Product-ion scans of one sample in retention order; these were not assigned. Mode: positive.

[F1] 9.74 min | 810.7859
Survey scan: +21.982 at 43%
183.2089:0.333
186.8813:0.667
192.8709:0.333
210.1882:0.333
212.1651:0.333
213.2227:0.333
230.8454:0.333
231.8394:0.333
234.1820:0.333
245.1225:0.333
263.1800:0.333
274.9686:0.333
279.0502:0.333
284.7628:0.333
285.7859:0.333
297.1800:0.333
310.7856:0.333
318.7868:0.333
323.9667:0.333
334.0843:0.333
392.1454:0.333
393.8616:0.333
409.4022:0.333
413.4557:0.333
422.0962:0.333
453.0144:0.667
457.7589:0.667
537.5071:1.000
547.9545:0.667
551.5330:0.667
613.4532:0.667
626.7868:0.333
632.7683:0.333
642.3458:0.333
646.8558:0.333
659.0151:0.333

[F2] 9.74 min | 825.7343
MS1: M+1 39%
123.9574:0.307
142.1180:0.153
154.9980:0.153
199.1393:0.153
251.0303:0.153
274.1908:0.153
275.8596:0.153
296.8724:0.153
298.3561:0.153
388.1786:0.153
403.7799:0.153
430.2486:0.153
433.0926:0.153
444.7311:0.153
449.8374:0.153
537.4974:0.153
538.4590:0.153
545.7460:0.153
545.9923:0.307
550.5136:0.153
551.3911:0.153
551.5264:0.307
552.5368:0.307
553.5349:0.153
560.7432:0.153
566.5421:0.153
572.8180:0.153
580.5600:0.153
588.9643:0.153
593.1121:0.153
619.8221:0.153
620.1791:0.153
669.1193:0.153
670.7926:0.307
718.8173:0.307
825.7247:1.000

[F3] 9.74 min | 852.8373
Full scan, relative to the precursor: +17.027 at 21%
58.9896:0.667
161.0538:0.333
162.1794:0.333
181.9726:0.333
182.8439:0.333
198.8300:0.333
234.1454:0.333
241.1168:0.333
263.2188:0.333
271.7134:0.333
281.2802:0.333
288.0736:0.333
291.0797:0.333
295.2836:0.333
298.0868:0.333
323.3675:0.333
323.7087:0.333
461.2052:0.333
499.9171:0.333
507.9809:0.333
510.7975:0.333
511.5251:0.333
524.9459:0.333
535.8142:0.333
540.4697:0.333
549.9433:0.333
551.5330:0.333
565.5289:1.000
572.8416:0.667
648.9020:0.333
662.6387:0.333
670.5960:0.333
676.8264:0.333
678.8242:0.333
757.0172:0.667
825.7288:0.667

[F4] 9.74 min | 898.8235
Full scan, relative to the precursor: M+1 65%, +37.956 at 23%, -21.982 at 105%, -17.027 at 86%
148.1672:0.183
156.1092:0.183
172.1096:0.183
204.9201:0.183
270.3252:0.183
278.9892:0.183
288.1762:0.183
320.8704:0.183
326.8568:0.183
383.8683:0.183
401.3268:0.183
420.2647:0.183
461.2474:0.183
467.4101:0.183
469.4815:0.183
469.8988:0.183
569.0402:0.183
571.9471:0.183
579.5717:0.183
588.3846:0.183
592.7494:0.183
599.5194:0.913
600.4557:0.183
601.5548:0.913
603.5557:0.365
615.5609:0.183
616.8237:0.183
640.1749:0.183
645.6554:0.183
653.0147:0.183
663.9743:0.183
680.6746:0.183
698.9080:0.183
704.7570:0.183
881.7981:0.548
898.8146:1.000

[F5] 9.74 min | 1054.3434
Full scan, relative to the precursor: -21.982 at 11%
160.2007:0.233
194.9865:0.117
199.8896:0.117
221.0838:0.117
226.2267:0.117
228.8660:0.117
231.1039:0.117
236.1453:0.117
259.0153:0.117
263.2416:0.117
267.9988:0.117
270.1912:0.117
279.9266:0.117
281.0516:0.117
284.9716:0.117
306.2952:0.117
311.2812:0.117
312.8453:0.117
313.2456:0.117
327.7187:0.117
332.7780:0.117
355.0693:0.350
374.1095:0.117
376.4127:0.233
382.1521:0.117
388.8822:0.117
389.3257:0.117
503.1115:0.233
665.0793:0.233
708.8071:0.233
766.9874:0.117
769.5076:0.117
775.0535:0.117
789.3091:0.117
1037.3348:0.233
1054.3463:1.000

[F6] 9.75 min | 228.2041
44.9599:0.333
57.0723:0.333
57.9772:0.333
67.0575:0.667
69.0726:1.000
81.0704:0.667
83.0821:0.333
85.8916:0.333
93.0743:0.333
95.0849:0.333
97.0311:0.333
107.0886:0.333
109.1064:0.333
115.9651:0.333
144.0648:0.333
145.0109:0.667
149.1405:0.333
156.0407:0.286
158.1952:0.286
158.9774:0.286
161.1091:0.333
161.8324:0.286
162.1132:0.286
163.8158:0.286
165.0610:0.333
167.1967:0.286
170.0234:0.286
171.0181:0.286
171.8332:0.286
172.1225:0.286
173.0161:0.286
174.7915:0.286
177.0189:0.286
177.9138:0.286
178.1801:0.286
217.0713:0.333

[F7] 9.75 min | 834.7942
158.8959:0.500
184.0793:0.500
186.1501:0.500
208.9939:0.500
237.8242:0.500
238.2448:0.500
241.2543:0.500
298.7447:0.500
310.7509:0.500
315.3834:1.000
327.3474:0.500
337.0887:0.500
351.9645:0.500
355.0773:0.500
355.3210:0.500
357.0874:0.500
358.0840:0.500
388.7159:0.500
414.0046:1.000
417.6643:0.500
423.4399:0.500
431.4855:0.500
439.0736:0.500
442.3396:0.500
442.5140:0.500
505.1215:1.000
525.0393:1.000
537.5071:0.500
537.9927:0.500
540.6985:0.500
544.8501:0.500
549.5018:0.500
557.1714:0.500
561.5122:0.500
573.5885:1.000
736.8148:1.000

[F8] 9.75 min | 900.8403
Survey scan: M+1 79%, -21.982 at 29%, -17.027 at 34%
188.1418:0.146
202.2011:0.146
240.0726:0.146
240.9183:0.146
255.0139:0.146
262.2256:0.146
263.2370:0.146
281.8816:0.146
295.0977:0.146
296.9087:0.146
310.2977:0.146
332.1810:0.146
344.8139:0.146
357.8527:0.146
366.1927:0.146
367.4282:0.146
371.1660:0.146
387.8962:0.146
418.0894:0.146
438.4407:0.146
441.9348:0.146
451.0663:0.146
460.9969:0.146
471.7589:0.146
472.7026:0.146
505.9146:0.146
561.3790:0.146
562.7717:0.146
563.5054:0.146
566.4952:0.146
569.4258:0.146
570.8856:0.146
589.7320:0.292
601.5410:0.729
603.5591:1.000
883.7899:0.292

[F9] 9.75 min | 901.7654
62.9406:0.275
198.7706:0.275
224.0295:0.275
290.0185:0.275
335.7689:0.137
338.9723:0.137
340.7289:0.137
342.7501:0.137
353.0041:0.137
356.7741:0.137
357.8288:0.137
365.1259:0.137
367.2747:0.137
372.1061:0.275
374.0714:0.137
382.4461:0.137
384.9815:0.137
386.0798:0.137
387.6582:0.137
390.2275:0.137
392.8247:0.137
474.0694:0.275
530.3920:0.275
600.5212:0.275
601.5410:0.549
602.5341:1.000
603.5695:0.412
604.5539:0.686
691.8481:0.137
698.1020:0.137
709.8102:0.137
709.9525:0.137
712.2798:0.137
716.9195:0.137
847.7333:0.275
884.8347:0.275

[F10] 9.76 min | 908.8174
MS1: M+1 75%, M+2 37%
425.6667:0.060
430.1203:0.060
432.7037:0.060
441.4090:0.060
441.8757:0.119
442.6796:0.060
450.1414:0.060
453.0803:0.060
479.3379:0.060
483.3895:0.060
485.8862:0.060
492.3480:0.060
492.9250:0.060
503.7138:0.060
505.0141:0.060
505.8356:0.060
507.6610:0.060
511.9766:0.060
512.6096:0.060
514.1890:0.060
520.5856:0.060
526.8023:0.060
545.5753:0.060
577.3070:0.060
578.5030:0.060
585.9089:0.060
587.0219:0.060
587.7678:0.060
601.5341:0.060
702.4457:0.119
732.7272:0.119
812.8604:0.119
851.0264:0.119
880.1254:0.119
901.7537:0.119
908.8067:1.000

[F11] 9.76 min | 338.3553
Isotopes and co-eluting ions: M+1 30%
46.0653:0.500
81.0729:0.750
83.0872:0.750
85.1028:0.500
93.0743:1.000
97.1059:0.500
107.0842:0.250
111.1209:0.500
112.0561:0.250
114.1020:0.250
120.0980:0.250
137.1379:0.250
153.8296:0.250
155.0924:0.250
163.1526:0.250
173.0789:0.250
183.0890:0.500
184.0410:0.250
188.0512:0.250
189.0431:0.250
203.9414:0.500
204.9743:0.250
207.1551:0.250
212.9026:0.250
218.0496:0.250
223.0880:0.250
223.7497:0.250
224.0062:0.500
224.1472:0.250
225.8864:0.250
226.0448:0.250
226.2816:0.750
226.9967:0.250
227.8402:0.250
234.8491:0.250
242.9423:0.500

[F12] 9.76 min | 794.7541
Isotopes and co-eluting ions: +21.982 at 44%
117.0223:0.400
217.0815:0.200
224.2566:0.400
240.0921:0.200
240.2555:0.200
240.8855:0.200
262.7788:0.200
264.8057:0.200
276.3195:0.200
278.2032:0.200
280.0629:0.200
389.4448:0.200
408.6545:0.200
413.0413:0.200
415.6646:0.200
424.9014:0.200
430.1872:0.400
435.7022:0.200
435.9164:0.200
438.0257:0.200
439.0381:0.200
450.1800:0.200
450.4842:0.200
455.9024:0.200
459.7454:0.200
460.8007:0.200
495.4523:0.400
521.4675:0.400
523.4817:0.400
549.5246:0.400
718.5645:0.400
721.7061:0.400
758.8121:0.400
776.7521:0.400
777.1399:0.400
794.7511:1.000

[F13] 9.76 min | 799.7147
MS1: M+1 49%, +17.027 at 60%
70.0289:0.389
155.0871:0.194
165.8690:0.194
168.1155:0.194
169.9537:0.194
174.2252:0.194
192.2214:0.389
197.0623:0.194
222.1737:0.194
249.0634:0.194
265.8954:0.194
282.1104:0.194
286.8011:0.194
288.0377:0.194
288.7632:0.194
294.7331:0.194
373.7316:0.194
404.6924:0.194
431.7481:0.194
433.0982:0.194
446.8852:0.194
450.5170:0.194
452.3893:0.194
455.0685:0.194
525.1518:0.194
526.0637:0.194
537.0476:0.194
537.1779:0.194
547.3918:0.194
561.3588:0.194
562.3915:0.194
570.5328:0.194
674.8350:0.583
746.3209:0.389
792.1660:0.389
799.7032:1.000

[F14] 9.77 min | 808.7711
190.8211:0.333
192.8630:0.333
209.0100:0.333
209.8907:0.333
226.1674:0.333
234.1884:0.333
240.2925:0.333
241.1080:0.333
241.9401:0.333
251.9529:0.333
282.3465:0.333
283.9238:0.333
301.1347:0.333
302.1110:0.333
313.0167:0.333
316.1150:0.333
320.7117:0.333
324.3790:0.333
325.1743:0.333
331.1980:0.333
343.9739:0.333
535.4985:0.667
537.4874:1.000
553.9745:0.667
566.7425:0.667
577.5195:0.667
607.0095:0.667
643.8387:0.333
647.6207:0.333
659.7727:0.333
670.2646:0.333
671.1163:0.667
673.4557:0.333
674.2619:0.333
679.5015:0.333
679.7946:0.333

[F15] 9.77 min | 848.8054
157.9989:0.200
162.8189:0.200
171.8202:0.200
198.0005:0.200
203.9936:0.200
208.9511:0.200
216.0206:0.200
226.8188:0.200
228.2094:0.200
389.2534:0.400
396.3728:0.200
397.1510:0.200
401.3322:0.200
404.0594:0.200
405.7137:0.200
429.6656:0.200
436.3977:0.200
438.8143:0.200
442.6587:0.200
446.8109:0.200
541.3062:0.200
547.4609:0.200
548.4874:0.200
549.5213:1.000
551.5328:0.600
555.0865:0.200
555.9576:0.200
563.5319:0.200
564.5599:0.200
565.0442:0.200
569.5262:0.200
574.4907:0.200
575.5118:0.800
577.5533:0.600
603.5726:0.400
848.8136:1.000

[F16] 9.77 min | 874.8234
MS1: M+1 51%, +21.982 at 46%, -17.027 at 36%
168.8361:0.160
175.8205:0.160
186.8582:0.160
193.1031:0.160
200.9520:0.160
214.9705:0.160
216.9366:0.160
314.2387:0.160
318.0068:0.160
329.6983:0.160
366.2706:0.321
393.3596:0.321
404.3193:0.160
405.2949:0.160
408.4102:0.160
414.6681:0.321
421.2620:0.160
424.5046:0.160
429.4850:0.160
438.0139:0.160
443.0195:0.160
448.2142:0.160
449.3306:0.160
451.0541:0.160
563.5319:0.160
569.1707:0.160
573.7330:0.160
575.5253:0.481
576.4697:0.160
577.5533:1.000
601.5373:0.885
820.7686:0.321
848.8668:0.321
856.8865:0.321
857.7836:0.321
874.8172:0.481

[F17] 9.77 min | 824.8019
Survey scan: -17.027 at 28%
155.0696:0.250
183.0168:0.250
224.0967:0.250
230.7428:0.250
239.1436:0.500
243.8193:0.250
246.8394:0.500
285.2443:0.250
323.7339:0.250
335.7069:0.250
341.1517:0.250
343.1273:0.250
348.2618:0.250
374.7592:0.250
383.7993:0.250
410.7538:0.250
412.0166:0.250
416.3784:0.250
421.9863:0.250
423.9720:0.250
431.7656:0.250
432.4287:0.250
524.4307:0.250
533.0427:0.250
537.5233:0.250
551.5361:1.000
565.5454:0.250
566.5084:0.250
575.1511:0.250
579.5680:0.250
583.4552:0.500
599.5123:0.250
605.3625:0.250
638.3021:0.250
674.3896:0.250
692.7279:0.250

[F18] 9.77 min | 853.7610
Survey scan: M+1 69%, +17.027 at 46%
156.0758:0.083
158.8516:0.083
195.1120:0.083
202.0992:0.083
206.0421:0.083
225.8906:0.083
233.8272:0.083
250.2203:0.083
255.1417:0.083
283.1074:0.083
301.9693:0.083
302.9812:0.083
321.1346:0.083
325.8995:0.083
339.9820:0.083
466.7295:0.083
483.8961:0.083
484.8581:0.083
488.9266:0.083
494.4518:0.083
496.9518:0.083
504.0701:0.083
524.3920:0.083
529.9258:0.083
532.1086:0.083
537.5167:0.083
539.8750:0.083
551.5328:0.083
552.5002:0.083
554.1035:0.083
560.5533:0.083
580.5563:0.167
638.4228:0.083
650.8041:0.083
652.7990:0.083
853.7669:1.000

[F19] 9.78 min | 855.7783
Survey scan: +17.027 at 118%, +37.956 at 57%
154.1417:0.500
184.0277:0.500
191.9837:0.500
205.2480:0.500
214.1245:0.500
221.2467:0.500
223.7581:0.500
229.7960:0.500
282.3158:0.500
284.9335:0.500
301.2591:0.500
316.2649:0.500
316.7199:0.500
324.6626:0.500
328.2683:0.500
345.9839:1.000
393.9200:0.500
408.9159:0.500
412.2734:0.500
413.3556:1.000
415.9225:0.500
416.1432:0.500
417.0927:0.500
419.4755:0.500
431.0971:0.500
441.8666:0.500
451.4303:0.500
482.8796:1.000
554.4046:0.500
567.6529:0.500
571.5672:0.500
579.1181:0.500
581.9116:0.500
628.4941:0.500
754.9265:1.000
853.7710:1.000

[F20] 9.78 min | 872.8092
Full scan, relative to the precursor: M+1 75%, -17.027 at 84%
121.1043:0.315
163.9146:0.315
205.1373:0.157
208.0988:0.157
216.1652:0.315
220.1527:0.157
265.7762:0.315
272.0331:0.315
281.8579:0.157
282.1694:0.157
288.2548:0.157
290.7057:0.157
295.2738:0.157
295.8295:0.157
298.2225:0.157
299.2841:0.157
304.3575:0.157
310.9539:0.157
321.2530:0.157
321.6562:0.157
327.9857:0.157
332.4011:0.157
333.2241:0.157
342.8046:0.157
573.5075:0.315
575.5219:0.315
599.5191:0.472
601.5304:0.315
669.3517:0.157
670.7741:0.315
671.2619:0.157
672.7665:0.157
733.7886:0.315
852.2523:0.315
855.7967:0.315
872.8148:1.000

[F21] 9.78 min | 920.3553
178.0000:0.400
221.0858:0.400
257.8223:0.200
263.1411:0.200
273.2002:0.200
295.1096:1.000
318.0394:0.200
327.2633:0.200
328.0672:0.200
336.4025:0.200
345.7486:0.200
346.3212:0.200
346.7764:0.200
354.4180:0.200
354.7250:0.200
362.9457:0.200
369.1433:0.600
370.4027:0.200
374.1990:0.200
379.0756:0.200
594.5160:0.400
599.0341:0.400
687.1354:0.200
692.4985:0.200
694.3749:0.200
699.3610:0.200
700.9415:0.200
707.8492:0.200
711.3159:0.200
711.7695:0.200
713.1161:0.200
713.9457:0.200
723.9012:0.200
727.1871:0.200
884.7925:0.400
920.3624:0.400

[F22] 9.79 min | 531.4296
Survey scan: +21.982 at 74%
50.9009:0.131
57.0723:0.131
61.9179:0.131
71.0855:0.196
73.0324:0.196
85.0989:0.131
97.1046:0.131
105.0032:1.000
111.1165:0.196
123.0110:0.196
127.1493:0.131
151.8889:0.131
159.0112:0.131
220.8917:0.131
273.1982:0.131
296.1344:0.131
314.1593:0.065
315.8804:0.065
316.1028:0.065
316.8303:0.065
317.0805:0.065
317.1906:0.065
319.8091:0.065
320.8781:0.065
324.9035:0.065
325.9429:0.065
327.3730:0.065
345.2265:0.131
367.2102:0.131
377.8894:0.131
379.2155:0.131
419.3665:0.131
460.6502:0.131
476.0668:0.131
498.7365:0.131
513.8643:0.131

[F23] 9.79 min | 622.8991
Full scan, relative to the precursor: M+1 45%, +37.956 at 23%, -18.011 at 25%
76.0990:0.157
117.1228:0.157
118.1287:0.157
280.7621:0.157
296.0353:0.157
327.6502:0.157
344.9550:0.157
357.7412:0.079
357.9406:0.079
358.4380:0.079
359.0582:0.079
360.0789:0.079
361.8839:0.079
363.3263:0.079
363.8891:0.079
365.9375:0.079
366.3677:0.079
367.9781:0.079
369.2625:0.079
372.1090:0.079
372.4452:0.079
374.1613:0.079
375.3557:0.079
438.3085:0.157
464.8918:0.157
477.6658:0.157
482.8893:0.157
508.9413:0.157
509.8612:0.157
526.9122:0.686
568.8595:0.157
575.0842:0.157
581.9698:0.157
586.8995:0.236
604.8894:1.000
622.8982:0.775

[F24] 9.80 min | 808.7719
69.0364:0.311
88.9545:0.311
111.9715:0.311
152.1263:0.311
155.0768:0.311
169.8476:0.311
241.0187:0.311
297.0348:0.311
331.0474:0.311
338.9828:0.156
340.2986:0.156
340.9522:0.156
343.2240:0.156
344.7097:0.156
344.9028:0.156
355.2681:0.156
357.0743:0.156
359.7989:0.156
377.2585:0.311
385.1830:0.311
474.2410:0.311
507.4586:0.311
520.2652:0.311
521.4776:0.311
523.0385:0.311
535.4990:0.467
537.5107:1.000
549.5120:0.467
551.5300:0.311
563.5291:0.467
608.4270:0.311
692.7692:0.467
708.3099:0.311
728.8942:0.311
760.2730:0.311
808.7790:0.778

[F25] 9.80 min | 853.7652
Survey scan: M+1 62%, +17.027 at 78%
46.0663:0.074
48.0746:0.074
94.0122:0.074
120.8756:0.074
155.0698:0.074
156.9867:0.074
164.1920:0.074
214.9418:0.074
224.1011:0.074
238.1430:0.074
301.3716:0.111
303.2849:0.074
318.3530:0.037
319.9272:0.037
323.0594:0.074
332.0121:0.074
404.7974:0.074
478.9474:0.074
491.8494:0.037
494.7617:0.037
525.6259:0.074
550.6953:0.074
552.5173:0.074
566.5590:0.074
579.5651:0.074
580.5535:0.148
597.4980:0.074
604.7961:0.074
607.8690:0.074
638.5974:0.111
770.2879:0.074
778.0262:0.074
788.1097:0.074
835.7951:0.074
835.9211:0.074
853.7595:1.000

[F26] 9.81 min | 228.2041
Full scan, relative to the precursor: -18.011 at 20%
55.0562:0.494
67.0576:0.824
74.9010:0.329
81.0730:0.494
83.0847:0.329
86.9525:0.329
95.0904:1.000
99.0461:0.165
100.8896:0.165
105.0205:0.165
107.8725:0.165
109.1065:0.329
109.8786:0.165
112.9163:0.329
116.9601:0.165
117.8997:0.165
121.8324:0.165
125.0740:0.165
128.1306:0.165
128.8922:0.165
129.8993:0.165
133.0723:0.165
137.8367:0.165
138.0761:0.165
140.8544:0.165
142.0427:0.165
145.9773:0.165
151.0915:0.165
157.1118:0.165
158.9793:0.165
162.1867:0.165
165.9706:0.165
169.9319:0.165
170.0950:0.165
171.0292:0.165
171.8609:0.165

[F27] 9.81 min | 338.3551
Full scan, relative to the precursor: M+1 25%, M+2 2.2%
43.0553:0.228
55.0552:0.114
57.0713:0.406
67.0576:0.114
69.0726:1.000
71.0867:0.911
72.0808:0.114
78.9873:0.171
81.0717:0.439
83.0885:0.740
85.1016:0.171
86.0623:0.114
88.0792:0.171
93.0703:0.398
95.0863:0.447
97.1046:0.695
100.0796:0.228
101.0648:0.228
107.0872:0.171
109.1021:0.171
111.0840:0.285
114.0947:0.228
121.1044:0.285
123.1202:0.171
125.1023:0.171
128.1115:0.228
135.1163:0.228
139.1151:0.171
142.1282:0.114
149.1389:0.228
154.0948:0.114
155.0943:0.171
163.1564:0.171
296.3401:0.171
303.3070:0.171
338.3596:0.171

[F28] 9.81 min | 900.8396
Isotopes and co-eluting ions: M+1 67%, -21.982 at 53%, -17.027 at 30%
261.2367:0.162
271.6997:0.081
275.2462:0.081
277.7349:0.081
278.1942:0.081
282.2028:0.081
285.9239:0.081
286.2757:0.081
392.7275:0.081
398.3539:0.081
399.0414:0.081
407.0570:0.081
415.2354:0.081
425.5046:0.081
426.4125:0.081
430.4763:0.081
435.9726:0.081
438.8266:0.081
443.7065:0.081
446.2739:0.081
454.0892:0.081
459.1223:0.081
461.2659:0.081
462.0661:0.081
462.9184:0.081
468.4501:0.081
477.2758:0.081
492.2579:0.081
493.3061:0.081
526.9252:0.162
549.5021:0.162
599.5267:0.162
601.5380:1.000
603.5560:0.630
804.8192:0.162
883.7905:0.162

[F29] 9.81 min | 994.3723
119.8411:0.500
121.0070:0.500
131.9722:0.500
183.8659:0.250
199.9196:0.250
221.0923:0.750
222.8658:0.250
228.2543:0.250
229.1065:0.500
242.1022:0.250
295.1196:0.750
333.1834:0.250
346.0653:0.250
353.1522:0.500
369.1437:0.500
415.2554:0.250
424.8932:0.250
479.1321:0.250
480.4558:0.250
485.6604:0.250
500.0557:0.250
503.0709:0.250
600.5009:0.250
601.5414:0.250
603.5353:0.250
609.0166:0.250
617.8403:0.250
622.6038:0.250
623.3965:0.250
639.3080:0.500
673.0444:0.250
677.9352:0.250
744.5529:0.500
868.9712:0.500
900.8345:0.500
994.3683:1.000

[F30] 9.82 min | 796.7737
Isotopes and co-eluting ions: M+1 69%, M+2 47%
230.1799:0.212
301.0472:0.212
302.2872:0.212
324.9567:0.106
327.1086:0.212
333.6916:0.106
339.6767:0.106
361.6567:0.212
377.8840:0.212
397.1459:0.212
408.6663:0.212
428.2078:0.212
468.0152:0.212
495.2433:0.212
495.4466:0.212
500.9140:0.212
509.4838:0.318
523.4919:1.000
537.5271:0.318
551.5301:0.818
556.7870:0.212
563.3057:0.212
578.7468:0.212
578.8989:0.212
589.0534:0.212
622.8843:0.212
645.0811:0.212
648.4084:0.212
665.4893:0.212
700.9013:0.212
702.3829:0.212
711.5828:0.212
760.7615:0.212
762.1188:0.212
778.8381:0.212
796.7659:0.424

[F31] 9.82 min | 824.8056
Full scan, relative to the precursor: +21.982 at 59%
155.1223:0.099
177.0228:0.099
208.9656:0.099
266.0470:0.099
344.9812:0.099
370.3300:0.099
433.8858:0.049
435.3654:0.049
435.8230:0.049
437.2500:0.049
437.9644:0.049
438.8766:0.049
440.1082:0.049
461.7761:0.099
493.9306:0.099
523.4919:0.148
528.8853:0.099
537.5010:0.246
550.5140:0.099
551.5169:1.000
553.5353:0.099
565.5360:0.197
566.1779:0.099
569.5335:0.099
577.5236:0.099
579.5382:0.148
637.3232:0.099
641.0717:0.099
646.6812:0.099
696.6105:0.099
701.9398:0.099
717.8158:0.246
728.8829:0.148
757.4586:0.099
788.8833:0.099
824.8048:0.246

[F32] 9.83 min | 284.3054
53.0610:0.102
57.0713:0.102
71.0168:0.102
73.0289:0.156
79.1035:0.102
89.0632:0.102
114.9715:0.054
120.8324:0.054
121.9938:0.054
122.1397:0.054
127.0210:0.054
130.0932:0.054
131.0406:0.054
132.0690:0.054
134.9513:0.054
135.1016:0.054
136.0638:1.000
137.0492:0.054
138.0843:0.054
139.1350:0.054
142.0327:0.054
142.1483:0.054
143.1604:0.054
148.8369:0.054
149.0376:0.054
152.0673:0.156
156.0250:0.054
188.1670:0.054
188.9988:0.054
192.0580:0.054
194.0458:0.054
196.9678:0.054
199.1909:0.054
200.2098:0.054
210.0946:0.102
284.3055:0.205

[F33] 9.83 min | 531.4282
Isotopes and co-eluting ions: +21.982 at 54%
57.0744:0.206
71.0891:0.206
73.0325:0.206
85.1015:0.314
97.0990:0.206
105.0047:1.000
107.0887:0.206
111.1180:0.314
123.0189:0.314
125.1353:0.206
155.9039:0.108
159.0165:0.206
161.9219:0.108
170.1133:0.108
174.0159:0.108
177.8052:0.108
216.7547:0.108
241.0384:0.108
244.2169:0.108
245.9154:0.108
247.7657:0.206
250.1183:0.108
250.7522:0.108
254.9602:0.108
255.7147:0.108
270.7415:0.108
272.1608:0.108
291.2094:0.206
306.8244:0.108
307.1692:0.108
308.1355:0.108
309.9860:0.108
345.2344:0.314
381.1365:0.206
504.0990:0.206
531.4286:0.206

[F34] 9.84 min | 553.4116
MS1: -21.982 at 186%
177.1125:0.099
181.2152:0.099
183.1824:0.099
184.2071:0.099
189.1766:0.099
192.2372:0.099
194.9984:0.099
196.0694:0.099
199.8937:0.099
207.0845:0.099
209.1322:0.099
211.9708:0.099
216.1840:0.099
217.0590:0.099
222.8721:0.099
223.0651:0.099
225.0868:0.099
277.7490:0.099
280.6914:0.099
281.2003:0.099
285.2422:0.099
286.9133:0.099
287.7089:0.099
292.8593:0.099
294.8010:0.099
297.0735:0.099
300.9326:0.099
301.7450:0.099
306.2339:0.099
310.8229:0.099
312.0878:0.099
313.1936:1.000
320.1234:0.099
324.2908:0.099
328.6864:0.099
356.0739:0.189

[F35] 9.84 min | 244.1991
57.9751:1.000
84.0431:0.500
86.0623:0.428
88.0515:0.428
88.9200:0.428
90.8775:0.428
154.0878:0.428
157.1981:0.428
158.8588:0.428
160.0051:0.428
160.1918:0.428
162.1956:0.428
163.8518:0.428
164.9059:0.428
166.9370:0.428
167.1114:0.428
169.0829:0.428
174.0307:0.428
177.9458:0.428
180.0140:0.500
183.9574:0.428
184.7760:0.428
189.1263:0.428
190.0164:0.428
190.9552:0.428
192.1066:0.500
193.8931:0.428
194.2435:0.428
196.9086:0.428
208.1983:0.428
209.1139:0.428
209.7932:0.428
210.9898:0.428
211.1082:0.428
218.0270:0.428
223.8866:0.500

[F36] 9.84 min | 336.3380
70.0702:1.000
181.9860:1.000
183.1025:1.000
203.0995:0.857
206.1633:0.857
208.1111:0.857
216.2563:0.857
216.8685:0.857
220.2134:0.857
222.8070:0.857
224.1348:0.857
224.7770:0.857
225.8655:0.857
226.9376:0.857
227.2256:0.857
228.2712:0.857
229.8495:0.857
230.1649:0.857
233.0179:1.000
234.7589:0.857
234.9915:0.857
236.9971:0.857
237.2482:0.857
237.9847:0.857
239.1374:0.857
245.1490:0.857
247.8254:0.857
249.2988:0.857
252.7434:0.857
254.1104:0.857
255.8608:0.857
262.9841:0.857
264.0998:0.857
265.7399:0.857
273.7281:1.000
318.8272:1.000

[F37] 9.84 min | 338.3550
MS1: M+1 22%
41.0406:0.133
43.0535:0.199
55.0573:0.266
57.0723:0.361
59.0491:0.199
67.0575:0.332
69.0703:1.000
71.0855:0.975
72.0474:0.133
81.0743:0.199
83.0872:0.867
85.1080:0.266
86.0610:0.133
88.0779:0.133
93.0716:0.133
95.0904:0.427
97.1046:0.620
100.0768:0.199
101.0633:0.133
107.0901:0.199
109.1080:0.133
111.1210:0.332
114.0946:0.266
121.1075:0.332
123.1186:0.133
125.1007:0.133
128.1083:0.332
135.1212:0.332
139.1167:0.199
149.1337:0.199
154.0913:0.133
156.1462:0.133
163.1564:0.133
177.1761:0.133
182.0903:0.133
303.3167:0.266

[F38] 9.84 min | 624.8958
47.0010:0.500
65.0712:0.500
89.0659:0.500
95.0726:0.500
104.8823:0.500
125.1416:0.500
174.1178:0.500
175.9213:0.500
186.0831:0.500
194.0360:0.500
204.1082:0.500
222.0923:1.000
253.1949:0.500
263.2737:0.500
277.8169:0.500
281.8959:0.500
296.0982:0.500
313.8730:0.500
318.9451:0.500
321.3214:0.500
339.7388:0.500
369.1437:0.500
369.3463:0.500
370.0542:0.500
412.6705:0.500
446.1402:0.500
462.8367:0.500
468.1855:0.500
469.6645:0.500
510.9026:0.500
527.7804:0.500
528.9272:0.500
535.8470:0.500
570.8389:0.500
602.8243:0.500
603.7597:0.500

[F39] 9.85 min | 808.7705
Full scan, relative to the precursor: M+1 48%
63.9615:0.500
69.0353:1.000
77.0558:0.500
98.1363:0.500
154.1942:0.500
155.0663:0.500
170.0271:0.500
237.8872:0.500
261.7867:0.500
268.1968:0.500
313.2384:0.500
322.8599:0.500
340.7239:0.500
355.3529:0.500
359.0849:0.500
402.1862:0.500
417.1333:0.500
459.7820:0.500
469.4148:0.500
486.9651:0.500
509.4901:1.000
535.4893:1.000
537.5140:1.000
549.1530:0.500
549.5120:0.500
551.5201:1.000
552.3719:0.500
563.5425:1.000
565.5693:0.500
570.8557:0.500
587.3015:0.500
589.1898:0.500
628.6956:0.500
641.1890:0.500
650.8226:0.500
712.8392:1.000

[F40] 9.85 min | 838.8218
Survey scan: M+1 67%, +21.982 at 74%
46.0654:1.000
83.0911:0.500
92.9741:0.500
129.8416:0.500
133.9296:0.500
167.9208:0.500
170.0968:0.500
175.2118:0.500
202.7692:0.500
244.7817:0.500
273.1146:0.500
282.0163:0.500
303.8530:0.500
312.2939:0.500
313.2856:0.500
378.2310:0.500
397.2355:0.500
398.3342:0.500
401.7833:0.500
404.2406:0.500
413.2474:1.000
428.2631:0.500
465.3556:1.000
523.4983:0.500
535.4763:0.500
537.4879:0.500
549.5153:1.000
551.5234:1.000
565.5393:0.500
576.2779:0.500
587.7750:0.500
593.5472:0.500
594.8113:0.500
604.3469:0.500
620.8655:0.500
622.2426:1.000

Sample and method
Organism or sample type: Homo sapiens
Instrument: ABI Sciex 6600 TripleTOF
Material: breast cancer cells
Genotype: wild type
Strain: MCF-7
Run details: treatment: Wild-type; sample source: MCF-7 cell; chromatography: Reversed phase; ACQUITY UPLC BEH Amide (100 x 2.1mm,1.7um)
Title: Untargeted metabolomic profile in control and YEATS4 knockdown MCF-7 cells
